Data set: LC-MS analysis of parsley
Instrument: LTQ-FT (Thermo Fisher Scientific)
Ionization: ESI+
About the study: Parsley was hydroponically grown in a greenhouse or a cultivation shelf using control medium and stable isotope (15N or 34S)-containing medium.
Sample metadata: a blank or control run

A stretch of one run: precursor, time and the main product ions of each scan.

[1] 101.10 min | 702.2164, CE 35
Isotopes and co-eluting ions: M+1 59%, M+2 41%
Ion m/z	RelativeIntensity
206.990	6
223.127	7
267.060	9
281.097	20
296.893	16
341.007	20
355.151	28
370.293	5
371.140	37
429.102	100
431.235	8
445.039	63
452.044	4
503.369	13
519.237	6
648.464	4
665.495	5
666.729	51
683.380	30
684.362	25
685.292	11
692.662	4

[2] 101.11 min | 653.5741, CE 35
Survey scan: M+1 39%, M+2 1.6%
Ion m/z	RelativeIntensity
187.053	8
189.062	5
201.077	19
204.993	7
215.099	16
219.129	12
229.133	6
233.118	12
243.090	5
313.370	6
333.308	8
341.283	11
355.372	9
369.322	15
371.307	8
373.259	5
383.306	100
389.326	10
401.213	27
407.211	7
634.844	17
635.709	39

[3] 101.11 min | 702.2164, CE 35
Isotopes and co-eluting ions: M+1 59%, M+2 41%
Ion m/z	RelativeIntensity
207.065	8
222.988	7
266.960	10
281.124	9
297.160	9
314.331	11
341.099	4
355.124	22
371.018	48
429.044	100
444.971	75
446.169	8
498.112	5
503.354	23
519.197	3
587.680	4
650.713	6
665.847	6
666.954	88
684.573	12
685.351	15
693.657	10

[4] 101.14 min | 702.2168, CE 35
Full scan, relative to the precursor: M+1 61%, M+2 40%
Ion m/z	RelativeIntensity
223.037	10
265.053	4
266.978	6
281.122	11
296.962	9
341.218	22
355.145	32
371.071	46
429.101	100
442.378	4
445.050	64
503.376	6
557.659	5
577.368	7
659.703	4
665.821	9
666.789	49
678.571	4
682.871	4
683.631	21
684.363	18
685.396	8

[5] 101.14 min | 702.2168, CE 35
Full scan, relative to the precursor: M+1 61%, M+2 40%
Ion m/z	RelativeIntensity
207.064	10
223.001	27
267.044	15
281.175	13
297.094	19
341.107	18
355.182	35
371.059	47
429.110	91
430.216	6
444.987	100
446.157	9
503.350	39
504.383	6
519.120	6
650.349	12
653.491	6
666.750	74
667.743	8
684.438	31
685.524	31
686.393	6

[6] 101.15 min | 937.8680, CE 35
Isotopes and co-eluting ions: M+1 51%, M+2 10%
Ion m/z	RelativeIntensity
406.425	3
417.195	100
431.226	46
433.149	15
435.373	8
449.078	5
463.025	3
565.600	6
591.802	3
594.112	3
637.712	4
664.704	2
683.620	3
729.808	5
754.524	3
805.076	4
847.113	5
857.925	3
879.583	3
891.253	4
919.052	3
920.480	6

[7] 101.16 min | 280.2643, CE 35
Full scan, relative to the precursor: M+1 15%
Ion m/z	RelativeIntensity
95.003	2
120.972	2
123.071	2
128.091	2
135.062	3
142.011	2
147.014	2
149.006	3
151.053	3
156.130	3
161.186	2
165.134	4
170.132	3
175.161	3
179.100	4
184.199	4
189.141	2
221.229	2
224.267	2
245.274	52
263.130	100
265.115	6

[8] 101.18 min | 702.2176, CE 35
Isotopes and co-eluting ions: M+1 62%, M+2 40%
Ion m/z	RelativeIntensity
207.014	7
223.041	8
249.028	6
267.064	18
281.183	21
296.914	14
341.132	28
355.227	28
371.108	47
429.087	90
430.283	8
445.050	92
446.033	9
503.342	25
519.243	5
666.825	100
667.745	6
684.066	14
684.999	25
685.679	11
693.697	8
694.394	5

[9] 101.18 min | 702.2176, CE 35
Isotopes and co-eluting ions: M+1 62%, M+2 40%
Ion m/z	RelativeIntensity
298.849	11
342.049	22
355.979	15
371.217	25
372.222	24
429.069	13
430.030	70
431.020	59
444.826	25
446.076	31
447.084	18
498.752	10
504.383	21
527.575	13
654.736	17
659.007	11
662.488	10
667.675	100
668.845	23
685.590	99
686.524	39
687.510	13

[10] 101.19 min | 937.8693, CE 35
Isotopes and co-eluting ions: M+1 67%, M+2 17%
Ion m/z	RelativeIntensity
415.497	2
417.203	100
431.215	48
433.234	8
435.278	30
451.415	3
527.288	3
553.434	2
618.432	6
681.895	3
683.857	2
685.362	9
727.891	3
786.456	3
878.781	2
891.931	2
919.985	7

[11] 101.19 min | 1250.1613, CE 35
Ion m/z	RelativeIntensity
491.487	1
729.501	3
743.516	11
981.802	19
995.745	53
997.841	2
999.081	2
1013.504	8
1035.830	2
1233.970	100

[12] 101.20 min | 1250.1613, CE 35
Ion m/z	RelativeIntensity
743.602	7
761.562	5
981.841	24
995.718	49
999.472	3
1014.060	4
1035.930	4
1167.481	3
1203.667	7
1231.945	9
1233.870	100
1234.515	4
1239.374	3
1248.020	3
1250.179	6

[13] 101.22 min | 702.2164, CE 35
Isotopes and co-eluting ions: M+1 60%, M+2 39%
Ion m/z	RelativeIntensity
207.170	10
296.974	10
355.251	27
371.093	24
372.121	19
401.340	15
430.149	31
431.234	14
435.465	13
444.982	17
446.065	54
504.409	13
514.062	10
519.784	9
527.353	15
643.624	13
651.722	10
667.617	100
668.623	20
685.739	54
686.575	24
687.413	8

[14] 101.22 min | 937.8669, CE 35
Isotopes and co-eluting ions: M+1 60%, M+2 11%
Ion m/z	RelativeIntensity
345.324	2
387.445	2
417.236	100
418.352	15
430.520	7
431.185	36
432.164	4
434.309	9
435.225	12
447.211	2
449.225	12
566.668	2
627.142	2
628.084	2
669.106	2
685.616	9
686.756	6
687.658	3
741.512	2
879.766	3
888.942	2
895.435	3

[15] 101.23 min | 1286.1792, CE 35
Ion m/z	RelativeIntensity
1032.431	94
1226.756	100
1250.190	55
1262.908	82
1267.589	71

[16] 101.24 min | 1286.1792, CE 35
Ion m/z	RelativeIntensity
642.387	80
647.658	75
713.490	100
1124.889	69
1241.545	69
1269.352	39
1270.116	90

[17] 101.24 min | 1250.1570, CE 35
Ion m/z	RelativeIntensity
508.690	3
729.377	5
743.689	15
745.198	4
869.605	4
920.226	4
960.523	4
981.807	8
994.476	4
995.823	44
1012.680	2
1014.338	5
1122.484	7
1204.080	2
1205.722	3
1211.741	7
1231.968	5
1234.081	100

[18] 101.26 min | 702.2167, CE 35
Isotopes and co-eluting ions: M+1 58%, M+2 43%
Ion m/z	RelativeIntensity
222.987	18
281.169	10
298.985	10
355.064	20
356.159	15
371.135	18
372.229	20
409.470	12
428.998	30
430.136	46
431.098	41
445.209	28
446.113	46
545.708	10
615.380	9
654.507	16
666.557	17
667.693	100
668.870	35
684.967	12
685.581	39
686.471	52

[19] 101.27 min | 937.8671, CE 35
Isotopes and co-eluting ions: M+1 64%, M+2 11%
Ion m/z	RelativeIntensity
344.893	2
373.217	2
387.157	4
401.398	2
415.332	5
417.280	100
418.242	19
431.113	45
432.156	13
433.327	8
435.195	19
449.241	12
458.315	2
669.568	10
670.558	5
685.590	10
686.667	5
761.856	2
811.402	3
849.690	3
880.106	2
894.033	5

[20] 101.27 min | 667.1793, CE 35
Ion m/z	RelativeIntensity
373.155	4
389.290	6
407.050	6
465.239	6
498.350	7
501.981	9
510.475	5
550.462	4
570.312	5
573.677	4
592.336	6
603.417	14
610.172	4
621.290	6
623.521	6
625.558	100
631.449	8
642.067	5
642.781	31
643.403	29
648.496	78
649.523	41

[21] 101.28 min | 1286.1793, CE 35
Ion m/z	RelativeIntensity
536.068	25
906.257	51
1073.868	29
1133.433	44
1203.329	59
1205.192	100
1226.435	33
1244.399	78
1269.717	44

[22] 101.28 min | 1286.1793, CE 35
Ion m/z	RelativeIntensity
794.123	23
909.447	38
996.880	41
1108.033	35
1197.665	100
1240.069	29
1252.023	32

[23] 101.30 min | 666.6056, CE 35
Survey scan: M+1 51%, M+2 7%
Ion m/z	RelativeIntensity
311.357	34
324.184	6
335.028	10
394.333	5
409.378	8
423.770	6
430.870	5
499.682	8
500.568	13
511.252	5
527.594	5
603.724	6
608.535	5
617.489	12
620.461	5
630.098	7
635.318	11
647.709	100
648.610	49
649.676	20
650.471	5
652.380	10

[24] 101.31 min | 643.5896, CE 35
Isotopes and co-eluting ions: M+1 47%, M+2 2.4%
Ion m/z	RelativeIntensity
207.092	29
224.263	13
268.119	29
335.674	18
355.180	45
365.261	37
371.020	47
372.163	42
425.109	17
445.883	34
481.522	13
492.234	12
494.903	19
544.237	13
571.855	18
584.556	25
589.334	18
594.399	17
597.097	21
598.097	17
625.334	100
626.601	28

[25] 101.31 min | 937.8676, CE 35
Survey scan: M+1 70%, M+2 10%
Ion m/z	RelativeIntensity
371.288	2
375.343	2
388.408	5
417.177	100
418.074	16
431.236	53
432.214	4
433.340	6
435.255	19
436.329	6
449.184	9
450.037	6
614.499	1
616.236	2
619.529	2
669.581	6
685.970	5
880.588	1
892.722	2
893.940	3
919.606	2
922.101	2

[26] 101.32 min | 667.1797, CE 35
Ion m/z	RelativeIntensity
244.996	5
311.354	14
378.164	4
498.281	9
508.793	5
540.480	4
610.599	5
613.405	4
617.549	10
620.258	4
621.883	4
622.566	8
625.546	100
638.441	5
642.460	21
643.260	20
644.817	8
648.383	41
649.100	50
649.986	18
657.647	7
658.569	4

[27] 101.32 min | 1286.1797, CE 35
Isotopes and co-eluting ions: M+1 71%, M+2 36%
Ion m/z	RelativeIntensity
628.326	65
776.583	34
842.674	56
859.748	65
954.036	65
1008.276	69
1017.717	47
1126.414	100
1207.245	69
1210.394	45
1243.673	61

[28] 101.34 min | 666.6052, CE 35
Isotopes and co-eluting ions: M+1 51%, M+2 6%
Ion m/z	RelativeIntensity
311.367	11
324.351	18
354.274	5
355.752	5
371.291	6
413.495	6
422.273	5
498.360	5
500.502	20
501.503	7
535.328	9
578.311	5
592.651	7
625.757	14
629.943	6
631.319	6
636.573	8
637.231	5
638.551	8
647.699	94
648.682	100
649.612	5

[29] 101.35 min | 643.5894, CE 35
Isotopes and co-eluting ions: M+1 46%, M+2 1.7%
Ion m/z	RelativeIntensity
282.249	16
335.387	28
341.978	17
356.087	16
365.122	28
372.146	32
446.050	19
481.432	16
485.437	12
487.055	14
514.935	14
563.266	14
575.488	14
583.560	16
585.331	16
586.156	12
593.627	12
597.726	21
608.736	18
624.800	26
625.605	100
626.579	23

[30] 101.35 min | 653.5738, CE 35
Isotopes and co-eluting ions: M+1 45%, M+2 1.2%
Ion m/z	RelativeIntensity
190.995	6
201.066	24
204.987	9
215.141	12
219.073	13
229.149	9
233.020	8
243.187	6
333.400	13
341.313	8
350.669	6
355.349	18
369.351	16
371.411	6
383.336	100
384.413	24
389.219	17
401.225	28
402.287	9
406.901	9
635.685	19
636.684	11

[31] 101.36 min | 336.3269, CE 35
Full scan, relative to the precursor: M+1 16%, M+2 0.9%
Ion m/z	RelativeIntensity
128.103	2
135.043	3
165.125	2
170.172	3
175.145	3
184.176	4
198.194	4
203.225	2
205.163	2
210.193	2
212.263	5
219.196	2
226.246	6
235.207	3
238.256	4
240.273	5
252.191	4
254.264	4
266.231	3
280.322	3
301.330	47
319.335	100

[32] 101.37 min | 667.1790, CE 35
Ion m/z	RelativeIntensity
311.295	8
371.451	3
397.388	4
411.708	3
417.885	4
429.464	3
503.114	3
533.279	3
541.489	2
595.427	3
606.421	5
607.361	3
617.191	5
620.306	6
621.437	6
625.572	100
631.328	6
635.441	6
639.698	5
642.976	36
648.647	27
649.518	19

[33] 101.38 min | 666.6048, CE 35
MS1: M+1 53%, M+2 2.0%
Ion m/z	RelativeIntensity
299.144	7
335.260	7
468.406	4
500.673	8
501.281	5
516.459	4
540.154	8
554.326	4
599.875	6
603.299	4
606.095	12
609.672	5
620.734	5
622.006	10
625.376	5
628.239	12
641.173	4
647.728	100
648.671	55
649.513	5
650.402	10
656.852	5

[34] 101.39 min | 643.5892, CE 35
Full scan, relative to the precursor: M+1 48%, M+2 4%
Ion m/z	RelativeIntensity
224.064	11
234.826	9
246.264	9
283.975	9
313.172	15
333.330	16
410.023	10
420.218	9
446.354	10
453.724	15
549.485	12
573.606	9
579.690	13
595.037	9
596.990	13
601.493	9
606.421	9
622.547	9
624.647	15
625.622	100
626.564	60
628.661	9

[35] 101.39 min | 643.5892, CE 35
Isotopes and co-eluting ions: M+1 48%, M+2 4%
Ion m/z	RelativeIntensity
305.278	14
333.299	14
336.395	28
352.911	13
365.190	14
371.140	36
372.906	14
393.664	18
463.323	14
490.938	39
497.430	13
506.114	19
507.701	13
546.760	19
563.199	13
570.477	17
577.590	42
581.386	30
598.745	28
602.815	22
625.581	44
627.139	100

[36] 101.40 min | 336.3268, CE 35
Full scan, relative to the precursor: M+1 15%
Ion m/z	RelativeIntensity
121.028	2
135.099	2
142.036	2
149.153	2
156.162	2
170.164	3
175.177	2
184.162	2
189.165	2
198.153	3
205.210	2
212.250	4
221.241	2
235.243	3
238.207	3
240.184	6
252.279	4
254.306	3
266.204	2
280.308	2
301.269	46
319.339	100

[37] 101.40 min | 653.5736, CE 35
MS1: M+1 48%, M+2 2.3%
Ion m/z	RelativeIntensity
187.066	7
191.001	6
201.043	21
205.051	9
215.112	17
219.112	10
229.139	9
233.106	10
333.281	12
341.319	9
355.343	13
369.374	18
371.329	7
373.353	6
383.301	100
384.394	27
389.350	18
401.277	30
402.271	10
406.997	13
635.634	19
636.750	14

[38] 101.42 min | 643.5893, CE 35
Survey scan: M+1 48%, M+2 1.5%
Ion m/z	RelativeIntensity
239.168	17
265.311	10
302.371	17
366.390	30
373.022	16
393.111	13
397.226	11
419.369	12
440.397	22
459.389	13
529.926	10
539.183	10
562.446	17
577.510	12
585.723	17
595.570	16
597.396	12
602.077	17
626.518	100
627.207	56
627.816	15
634.942	14

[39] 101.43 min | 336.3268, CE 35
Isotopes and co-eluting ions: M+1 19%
Ion m/z	RelativeIntensity
121.059	2
135.055	2
149.130	3
156.158	3
163.147	2
170.196	2
175.120	2
184.170	3
189.236	3
198.161	4
205.190	2
221.206	3
224.263	3
226.235	5
235.173	3
238.265	3
240.271	5
252.260	4
266.319	4
280.338	3
301.306	42
319.253	100

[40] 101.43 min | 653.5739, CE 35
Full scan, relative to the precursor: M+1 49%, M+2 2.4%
Ion m/z	RelativeIntensity
187.067	6
201.105	25
205.030	9
215.100	14
219.077	15
229.153	9
233.230	8
243.209	5
313.279	6
333.363	11
341.336	10
355.313	22
369.244	17
371.367	10
373.402	6
383.277	100
384.419	19
389.394	16
401.365	36
402.297	9
635.589	17
636.722	15

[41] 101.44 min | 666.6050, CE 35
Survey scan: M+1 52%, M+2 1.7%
Ion m/z	RelativeIntensity
283.224	57
299.293	12
311.319	80
387.468	14
389.451	32
390.319	15
401.376	16
406.702	17
456.476	13
527.863	12
549.276	12
568.394	14
594.644	13
601.541	14
605.428	17
622.814	25
626.490	16
631.903	15
632.773	16
637.220	23
649.713	100
650.734	96

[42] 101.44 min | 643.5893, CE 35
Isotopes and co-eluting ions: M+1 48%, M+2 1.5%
Ion m/z	RelativeIntensity
209.871	8
335.303	17
383.936	7
392.662	8
398.313	10
408.690	10
490.985	6
517.450	8
524.338	7
528.882	7
529.682	30
539.554	8
577.538	7
579.369	8
585.340	7
591.509	8
596.418	7
597.193	11
599.499	13
609.475	24
627.400	100
628.535	15

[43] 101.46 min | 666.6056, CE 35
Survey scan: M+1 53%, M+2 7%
Ion m/z	RelativeIntensity
311.339	39
347.300	6
351.365	9
355.405	7
371.440	9
389.223	28
451.462	8
503.351	6
549.980	8
563.813	6
579.340	9
582.105	7
603.699	12
607.896	8
611.555	15
621.776	17
630.831	6
639.387	8
648.800	91
649.603	100
650.701	23
657.818	9

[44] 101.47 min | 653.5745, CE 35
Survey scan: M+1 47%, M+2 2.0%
Ion m/z	RelativeIntensity
201.067	23
215.002	14
219.081	9
229.188	9
233.113	6
243.162	4
247.099	4
299.249	5
323.105	4
327.335	7
333.308	10
341.344	5
351.134	6
355.402	12
369.312	16
371.456	7
383.336	100
389.300	13
401.353	29
406.995	9
634.767	16
635.666	19

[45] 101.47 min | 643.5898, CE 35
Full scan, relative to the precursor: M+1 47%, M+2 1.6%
Ion m/z	RelativeIntensity
327.352	17
359.060	11
369.415	11
371.201	19
372.865	10
377.246	10
398.207	25
419.769	18
478.958	31
485.215	21
511.981	30
513.260	11
523.176	16
536.575	11
545.241	10
577.403	14
595.242	11
597.531	15
603.294	29
609.522	61
626.426	100
627.794	12

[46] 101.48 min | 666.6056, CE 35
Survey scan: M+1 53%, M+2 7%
Ion m/z	RelativeIntensity
216.008	11
283.286	12
310.123	9
311.373	23
387.473	14
407.292	9
414.667	15
415.285	13
424.240	8
471.472	12
516.146	9
546.585	11
587.601	8
597.700	8
604.237	12
623.452	19
626.634	14
633.604	15
636.647	8
649.864	34
650.721	100
651.682	32

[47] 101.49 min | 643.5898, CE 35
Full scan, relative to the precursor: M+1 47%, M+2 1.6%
Ion m/z	RelativeIntensity
301.133	8
309.182	6
325.323	17
357.092	6
389.309	14
434.333	10
439.511	9
450.923	11
478.690	13
516.067	6
516.833	11
524.066	7
539.451	11
550.373	15
567.311	7
581.870	18
587.452	9
590.531	6
600.395	7
615.565	6
624.162	13
627.304	100

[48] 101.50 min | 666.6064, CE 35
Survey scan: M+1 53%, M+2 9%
Ion m/z	RelativeIntensity
252.960	8
279.220	17
385.381	10
388.937	26
406.759	19
414.993	9
429.169	8
445.116	14
485.285	13
501.791	14
503.558	11
563.662	9
588.252	12
607.286	24
614.464	11
619.004	10
621.208	12
625.493	28
649.102	84
649.754	100
650.522	17
658.964	15

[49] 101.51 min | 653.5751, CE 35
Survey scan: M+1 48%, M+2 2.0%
Ion m/z	RelativeIntensity
187.075	6
191.047	8
201.095	23
215.111	16
218.988	13
229.121	9
233.094	5
243.107	5
313.273	7
327.193	5
333.285	12
341.383	16
355.331	17
369.234	19
371.362	13
373.160	6
383.376	100
389.336	25
401.260	33
407.066	7
634.829	15
635.698	28

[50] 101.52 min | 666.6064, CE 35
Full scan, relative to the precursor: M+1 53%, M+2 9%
Ion m/z	RelativeIntensity
257.039	12
290.964	12
310.177	15
312.728	12
357.363	15
396.897	14
406.662	13
415.335	18
484.671	12
517.246	14
559.444	17
601.494	9
609.791	15
619.612	10
622.626	51
625.572	18
626.740	23
632.480	19
637.895	13
643.015	10
649.742	46
650.776	100

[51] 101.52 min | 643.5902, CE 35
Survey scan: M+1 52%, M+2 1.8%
Ion m/z	RelativeIntensity
262.159	8
328.302	7
362.352	7
439.234	18
480.717	8
483.448	5
519.047	29
523.422	8
532.557	8
539.240	8
569.287	9
581.022	6
585.873	5
586.521	8
587.681	10
590.488	9
599.038	10
603.938	7
623.148	8
627.617	100
628.372	27

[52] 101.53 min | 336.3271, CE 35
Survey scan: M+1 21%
Ion m/z	RelativeIntensity
109.008	3
149.129	3
170.120	3
175.158	4
179.179	3
184.159	4
189.182	4
196.240	3
198.160	3
212.232	3
219.146	3
226.222	6
227.280	3
235.290	5
239.285	4
241.233	3
255.298	4
280.327	3
281.165	4
301.306	41
318.667	4
320.306	100

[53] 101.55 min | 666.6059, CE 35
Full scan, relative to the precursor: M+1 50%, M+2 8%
Ion m/z	RelativeIntensity
205.196	11
285.118	16
311.213	60
337.147	13
371.455	22
389.424	47
399.295	12
407.046	21
411.309	31
415.297	12
573.680	19
585.010	11
607.506	15
611.463	8
617.420	11
630.802	11
639.549	12
643.085	8
647.415	10
648.612	65
649.698	100
658.486	16

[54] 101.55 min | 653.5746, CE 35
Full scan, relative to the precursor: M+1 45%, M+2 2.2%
Ion m/z	RelativeIntensity
187.009	5
201.077	17
205.021	7
215.122	16
219.046	8
229.119	5
243.165	6
299.112	5
313.327	5
327.352	7
333.338	8
341.290	8
355.345	13
369.386	13
371.342	8
373.296	9
383.369	100
389.296	21
401.216	24
407.061	5
635.149	28
635.786	20

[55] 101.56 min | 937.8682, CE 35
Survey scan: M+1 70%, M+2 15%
Ion m/z	RelativeIntensity
325.068	3
387.387	3
413.053	4
414.100	3
417.152	100
431.233	35
435.040	23
449.168	14
451.337	3
457.817	4
475.721	3
627.587	3
685.494	23
686.283	3
725.664	3
838.004	3
841.553	3
879.019	3
892.136	4
920.325	3
922.243	3
924.349	4

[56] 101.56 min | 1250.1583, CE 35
Ion m/z	RelativeIntensity
491.267	1
729.460	2
743.534	12
761.075	1
981.767	19
995.691	56
997.664	1
1013.183	4
1014.000	5
1233.925	100

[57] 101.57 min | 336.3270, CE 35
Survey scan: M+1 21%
Ion m/z	RelativeIntensity
122.969	4
128.051	3
135.048	4
179.082	3
184.084	3
189.126	4
191.236	3
196.194	3
198.154	3
205.194	3
212.263	4
221.208	3
226.255	3
227.270	3
238.296	3
240.208	4
241.267	4
252.132	4
267.292	3
301.296	33
319.306	95
320.293	100

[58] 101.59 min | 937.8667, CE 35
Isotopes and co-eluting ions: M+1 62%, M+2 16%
Ion m/z	RelativeIntensity
332.772	3
345.189	2
402.318	3
415.289	3
417.243	100
431.146	37
433.016	2
435.191	19
449.065	6
458.227	8
659.897	4
669.363	7
685.760	6
723.200	4
762.089	2
795.649	3
860.853	3
878.924	3
886.348	3
904.902	3
918.950	7
920.197	10

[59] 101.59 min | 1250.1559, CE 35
Ion m/z	RelativeIntensity
491.332	2
729.539	2
743.522	11
759.620	1
761.096	1
981.786	19
995.743	52
997.972	2
999.227	1
1013.510	7
1036.040	1
1233.979	100

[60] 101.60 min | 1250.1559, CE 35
Ion m/z	RelativeIntensity
491.161	2
729.480	5
743.094	6
743.793	5
770.073	4
852.484	2
887.662	4
981.788	30
995.071	3
995.714	63
998.078	3
1013.626	12
1030.084	3
1117.333	4
1146.223	7
1163.677	3
1193.049	4
1203.881	8
1205.161	7
1221.044	3
1231.637	7
1234.029	100
